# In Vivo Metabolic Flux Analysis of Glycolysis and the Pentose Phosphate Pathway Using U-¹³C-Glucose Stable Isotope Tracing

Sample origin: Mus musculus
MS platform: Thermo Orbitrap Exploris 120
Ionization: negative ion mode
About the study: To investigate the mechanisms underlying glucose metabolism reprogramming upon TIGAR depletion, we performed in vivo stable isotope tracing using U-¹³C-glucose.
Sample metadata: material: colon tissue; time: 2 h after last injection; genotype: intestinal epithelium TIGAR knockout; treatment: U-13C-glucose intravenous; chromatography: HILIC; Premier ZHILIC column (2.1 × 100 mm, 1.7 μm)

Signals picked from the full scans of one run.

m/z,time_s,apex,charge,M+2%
112.052,172,5.3e5,-,-
191.984,172,4.8e5,-,-
310.114,172,2.8e5,-,-
223.039,172,6.1e5,1,-
113.072,173,3.0e5,-,-
168.989,173,3.4e5,-,-
179.056,173,3.3e5,-,-
312.130,173,5.5e5,1,11
157.062,174,6.7e5,-,-
113.072,174,4.5e5,-,-
184.073,174,4.0e5,-,-
241.047,174,3.6e5,1,-
74.025,174,3.4e5,1,-
119.035,174,2.3e5,-,-
129.019,174,1.0e6,-,-
141.017,174,7.0e5,-,-
204.965,174,2.8e5,-,-
101.024,174,2.2e5,-,-
258.075,174,9.5e5,1,32
209.067,174,2.2e5,1,-
168.836,175,3.8e5,-,-
158.939,175,1.0e6,1,32
103.040,176,1.4e6,1,-
170.833,176,1.1e6,-,-
73.029,176,1.0e6,1,-
309.113,176,2.2e5,-,-
168.836,176,7.6e5,-,-
165.837,176,7.3e5,-,-
174.829,176,2.6e5,-,-
167.834,176,2.6e5,-,-
163.840,176,8.2e5,-,-
134.895,176,3.3e5,-,-
402.117,176,2.4e5,1,12
141.017,177,8.8e5,-,-
172.830,177,6.1e5,-,-
160.936,177,3.9e5,-,-
117.929,177,5.2e5,-,-
159.939,177,2.4e5,-,-
173.009,177,2.3e5,-,-
139.985,179,1.2e6,-,-
85.004,179,3.6e5,-,-
218.958,179,2.7e5,-,-
160.936,180,4.1e5,-,-
182.013,180,2.6e5,-,-
141.017,180,1.0e6,-,-
165.837,181,6.2e5,-,-
268.855,181,4.4e5,-,-
129.019,181,4.3e5,-,-
270.852,181,3.1e5,-,-
243.018,181,1.3e6,1,5
160.936,181,4.0e5,-,-
300.040,181,2.1e6,1,2
199.038,182,2.3e5,-,-
129.019,182,5.7e5,-,-
154.947,182,2.4e5,-,-
251.021,183,3.4e5,1,-
293.032,183,1.1e6,1,-
326.045,183,4.4e5,1,32
268.987,183,4.2e5,1,35
232.013,183,3.6e5,1,43
274.061,183,2.6e5,1,-
350.089,183,8.3e5,1,-
258.083,183,6.3e5,1,16
233.010,183,4.3e5,1,-
230.927,183,2.5e5,-,-
244.943,183,1.4e6,-,-
246.940,183,9.7e5,1,-
265.148,183,7.8e5,1,-
208.966,183,4.4e5,-,-
173.009,183,3.0e5,-,-
292.034,183,2.9e5,-,-
158.939,184,8.3e5,-,-
198.075,184,3.1e5,1,-
141.017,184,9.3e5,-,-
91.031,184,2.5e5,-,-
253.060,184,2.4e5,-,-
423.059,185,2.6e5,1,-
154.947,185,2.8e5,-,-
391.033,185,2.8e5,1,-
152.002,185,5.3e5,-,-
90.028,185,3.8e5,-,-
209.024,186,2.7e5,-,-
162.056,186,7.2e5,1,-
189.040,186,4.5e5,-,-
134.895,187,6.9e5,-,-
328.045,187,1.2e6,1,3
129.019,187,1.0e6,-,-
141.017,187,9.0e5,-,-
256.059,187,4.5e5,-,-
211.028,187,4.5e5,-,-
103.040,187,3.5e5,1,-
168.989,187,3.1e5,-,-
99.009,187,2.7e5,-,-
314.019,187,8.9e5,1,5
168.836,187,6.1e5,-,-
165.837,188,7.8e5,-,-
141.017,188,1.1e6,-,-
190.986,189,2.6e5,-,-
411.936,189,2.2e5,-,-
202.026,189,5.2e5,-,-
187.885,189,2.2e5,-,-
236.971,190,1.6e6,-,-
377.985,190,3.1e5,-,-
114.934,190,2.4e5,-,-
217.003,190,1.9e6,-,-
191.984,190,6.7e5,1,-
168.836,190,6.0e5,-,-
87.009,190,4.6e5,-,-
299.083,191,3.7e5,1,-
129.019,192,1.1e6,-,-
314.019,192,5.9e5,-,-
165.034,192,3.0e5,-,-
353.119,192,3.0e5,-,-
154.947,192,2.6e5,-,-
170.046,192,2.1e5,-,-
356.129,192,2.1e5,1,29
87.009,193,9.9e5,1,-
249.920,193,3.2e5,-,-
246.921,193,3.0e5,-,-
173.009,193,2.9e5,-,-
345.060,193,2.7e5,-,-
322.014,193,1.3e6,1,29
346.058,193,1.2e6,1,8
256.068,193,7.4e5,1,17
249.005,193,3.4e5,-,-
137.987,193,2.8e5,-,-
229.997,193,2.5e5,1,35
253.050,193,2.5e5,1,-
321.016,193,2.4e5,1,82
272.045,193,2.3e5,1,-
206.950,193,3.7e5,-,-
247.923,193,2.9e5,-,-
290.018,193,2.9e5,1,46
230.995,193,2.5e5,-,-
174.017,193,2.5e5,-,-
129.019,193,1.6e6,1,-
291.016,193,9.5e5,1,-
266.971,194,4.6e5,1,-
134.895,194,4.4e5,-,-
99.009,194,3.0e5,-,-
165.034,194,1.5e6,1,4
173.009,194,2.9e5,-,-
141.017,195,9.9e5,-,-
170.833,195,7.9e5,-,-
117.929,196,5.1e5,-,-
194.906,196,1.4e6,-,-
356.029,196,2.3e5,-,-
322.078,197,3.9e5,1,13
218.023,197,2.5e5,-,-
308.938,197,8.4e5,1,65
357.026,197,5.1e5,1,-
163.040,197,4.3e5,-,-
87.009,197,3.4e5,-,-
262.070,197,2.6e5,1,-
154.947,197,2.6e5,-,-
74.025,197,4.0e5,-,-
116.035,197,3.3e5,-,-
195.906,198,2.3e5,1,-
85.004,198,3.4e5,-,-
154.947,199,2.6e5,-,-
203.023,199,6.2e5,-,-
165.837,199,5.9e5,-,-
254.034,199,3.5e5,1,-
202.029,199,2.9e5,-,-
168.836,200,6.8e5,-,-
376.987,200,2.2e5,-,-
141.017,200,1.2e6,-,-
114.934,200,2.5e5,-,-
189.882,201,2.6e5,-,-
187.885,201,5.8e5,-,-
190.859,201,2.4e5,-,-
211.929,202,7.1e5,-,-
169.831,202,5.6e5,-,-
143.895,202,2.5e5,-,-
192.856,202,2.3e5,-,-
144.866,202,4.4e5,-,-
146.863,202,3.0e5,-,-
213.926,202,2.6e5,-,-
176.981,202,2.5e5,-,-
296.705,203,7.0e5,-,-
153.869,203,6.4e5,-,-
293.710,203,5.6e5,-,-
155.866,203,4.4e5,-,-
295.707,203,4.0e5,-,-
176.826,203,3.7e5,-,-
291.713,203,2.7e5,-,-
298.702,203,2.7e5,-,-
294.708,203,9.8e5,-,-
292.712,203,8.2e5,-,-
290.715,203,4.6e5,-,-
182.930,203,3.3e5,-,-
234.799,203,3.4e5,-,-
231.803,203,3.3e5,-,-
233.800,203,2.9e5,-,-
230.801,203,2.8e5,-,-
258.762,203,2.5e5,-,-
235.800,203,2.4e5,-,-
189.861,203,2.3e5,-,-
236.804,203,2.2e5,-,-
132.900,203,1.5e6,-,-
174.829,203,9.3e5,-,-
360.071,203,7.2e5,-,-
174.827,203,5.0e5,-,-
255.822,203,4.8e5,-,-
257.819,203,4.2e5,-,-
155.911,204,1.6e6,1,77
197.808,204,1.1e6,-,-
182.862,204,8.7e5,-,-
182.857,204,7.9e5,-,-
219.845,204,3.2e5,-,-
221.842,204,2.6e5,-,-
92.928,204,1.7e6,-,-
154.934,204,5.1e5,-,-
259.760,204,2.2e5,-,-
138.890,204,3.2e5,-,-
127.873,204,2.6e5,-,-
177.860,205,1.6e6,-,-
176.859,205,8.9e5,-,-
146.867,205,1.3e6,-,-
108.902,205,5.1e5,-,-
236.799,205,3.9e5,-,-
94.925,205,1.7e6,-,-
178.859,205,1.5e6,-,-
144.870,205,1.1e6,-,-
173.009,205,1.0e6,-,-
142.999,205,7.2e5,-,-
152.937,205,5.7e5,-,-
159.905,205,3.2e5,-,-
87.009,205,2.9e5,-,-
195.906,205,2.6e5,-,-
92.928,205,2.2e6,-,-
194.906,205,1.5e6,-,-
174.861,205,1.3e6,-,-
137.892,205,1.1e6,-,-
182.862,205,9.9e5,-,-
179.860,205,8.6e5,-,-
201.071,205,7.7e5,1,-
99.009,205,5.9e5,-,-
133.887,205,5.1e5,-,-
228.993,205,4.6e5,-,-
111.009,205,3.6e5,-,-
120.032,205,2.9e5,-,-
203.087,206,1.6e6,-,-
350.109,206,4.8e5,-,-
180.856,206,4.7e5,-,-
217.030,206,3.1e5,-,-
208.935,206,2.4e5,-,-
221.958,206,2.3e5,-,-
221.053,206,7.9e5,-,-
215.033,206,5.6e5,-,-
258.921,206,4.7e5,-,-
220.093,206,5.7e5,-,-
223.050,206,3.0e5,-,-
217.083,207,1.8e6,-,-
167.021,207,8.6e5,-,-
218.086,207,6.5e5,-,-
306.077,207,4.8e5,-,-
219.090,207,4.0e5,-,-
181.072,207,3.7e5,-,-
142.973,207,3.0e5,-,-
70.946,207,3.6e5,-,-
191.020,208,8.2e5,-,-
217.048,208,8.0e5,-,-
163.837,208,4.5e5,-,-
163.836,208,3.7e5,-,-
219.045,208,2.5e5,-,-
277.051,208,3.9e5,-,-
178.072,208,3.1e5,-,-
80.965,209,1.7e6,-,-
99.926,209,7.6e5,-,-
840.003,209,2.4e5,-,-
337.044,209,2.2e6,1,-
322.114,209,1.6e6,1,-
160.842,209,7.8e5,-,-
78.959,209,3.1e5,-,-
394.990,209,8.7e5,1,43
96.970,209,3.6e5,-,-
72.943,209,2.5e5,-,-
110.926,209,2.9e5,-,-
160.843,210,7.2e5,-,-
239.077,210,6.7e5,-,-
82.954,210,4.3e5,-,-
197.958,210,3.0e5,-,-
359.125,210,2.4e5,-,-
275.054,210,1.3e6,-,-
198.954,210,1.1e6,-,-
276.932,210,8.9e5,-,-
168.989,210,3.6e5,-,-
232.925,210,3.5e5,-,-
166.984,210,2.4e5,-,-
92.034,210,9.9e5,-,-
149.046,210,3.1e5,-,-
140.976,210,2.8e5,-,-
345.178,210,2.3e5,-,-
158.939,210,9.4e5,-,-
312.908,211,4.3e5,1,-
275.935,211,2.5e5,-,-
85.029,211,2.3e5,-,-
100.946,211,2.2e5,-,-
88.040,211,4.7e5,-,-
130.087,211,3.9e5,-,-
284.268,211,2.3e5,-,-
277.931,211,2.3e5,-,-
71.014,211,2.5e5,-,-
194.906,212,1.2e6,-,-
148.864,212,4.3e5,-,-
181.857,212,3.4e5,-,-
92.928,212,2.1e6,-,-
182.862,212,1.1e6,-,-
176.859,212,7.9e5,-,-
146.046,212,6.4e5,-,-
165.834,212,3.8e5,-,-
110.899,212,3.6e5,-,-
96.922,212,3.5e5,-,-
234.799,212,2.3e5,-,-
155.911,212,2.0e6,-,-
170.829,212,2.0e6,1,-
157.908,212,1.5e6,1,22
132.900,212,1.5e6,-,-
226.996,212,1.4e6,1,-
98.949,212,6.3e5,-,-
165.833,212,5.7e5,-,-
179.857,212,5.3e5,-,-
302.055,212,5.2e5,-,-
142.999,212,4.6e5,-,-
184.859,212,3.0e5,-,-
208.986,212,2.8e5,-,-
257.819,212,4.2e5,-,-
256.236,212,4.1e5,-,-
178.856,212,3.2e5,-,-
219.845,212,2.8e5,-,-
255.822,212,2.8e5,-,-
116.035,212,2.7e5,-,-
178.874,212,2.6e5,-,-
189.861,212,2.5e5,-,-
221.842,212,2.4e5,-,-
114.056,212,2.3e5,-,-
176.877,212,2.2e5,-,-
154.934,213,3.3e5,-,-
168.836,213,1.8e6,-,-
172.830,213,1.7e6,1,41
197.808,213,1.3e6,1,66
195.811,213,9.1e5,-,-
182.930,213,7.9e5,-,-
234.802,213,6.3e5,-,-
236.799,213,6.0e5,-,-
233.800,213,4.6e5,-,-
231.803,213,4.3e5,-,-
228.804,213,4.2e5,-,-
230.801,213,3.7e5,-,-
74.025,213,3.6e5,-,-
232.802,213,3.3e5,-,-
258.837,213,3.1e5,-,-
235.800,213,2.6e5,-,-
176.826,213,2.5e5,-,-
184.927,213,2.4e5,-,-
232.798,213,2.4e5,-,-
294.709,213,1.1e6,-,-
292.712,213,8.4e5,-,-
296.705,213,6.1e5,-,-
153.869,213,6.1e5,-,-
293.710,213,5.1e5,-,-
290.716,213,4.4e5,-,-
155.866,213,4.2e5,-,-
295.707,213,4.0e5,-,-
134.047,213,3.5e5,-,-
165.843,213,3.3e5,-,-
298.702,213,2.6e5,-,-
291.713,213,2.5e5,-,-
141.017,213,9.3e5,-,-
176.981,214,2.7e5,-,-
169.831,215,1.0e6,-,-
190.859,215,4.1e5,-,-
210.931,215,2.5e5,-,-
144.866,215,4.3e5,-,-
146.863,215,3.6e5,-,-
102.056,215,3.1e5,-,-
192.856,215,2.6e5,-,-
91.031,215,2.2e5,-,-
189.882,215,4.0e5,-,-
98.949,215,3.7e5,-,-
194.906,215,3.1e5,-,-
143.895,215,2.2e5,-,-
202.029,216,2.6e5,-,-
230.927,216,2.2e5,-,-
187.885,216,6.9e5,-,-
141.017,216,9.9e5,-,-
189.882,216,4.4e5,-,-
85.004,216,3.4e5,-,-
143.895,216,2.3e5,-,-
116.929,216,1.8e6,-,-
168.836,217,1.2e6,-,-
168.989,217,3.0e5,-,-
117.929,217,2.5e5,-,-
211.929,217,6.3e5,-,-
217.003,218,1.3e6,-,-
191.984,218,5.6e5,-,-
265.148,218,2.8e5,1,-
194.906,218,8.2e5,-,-
158.939,218,6.2e5,-,-
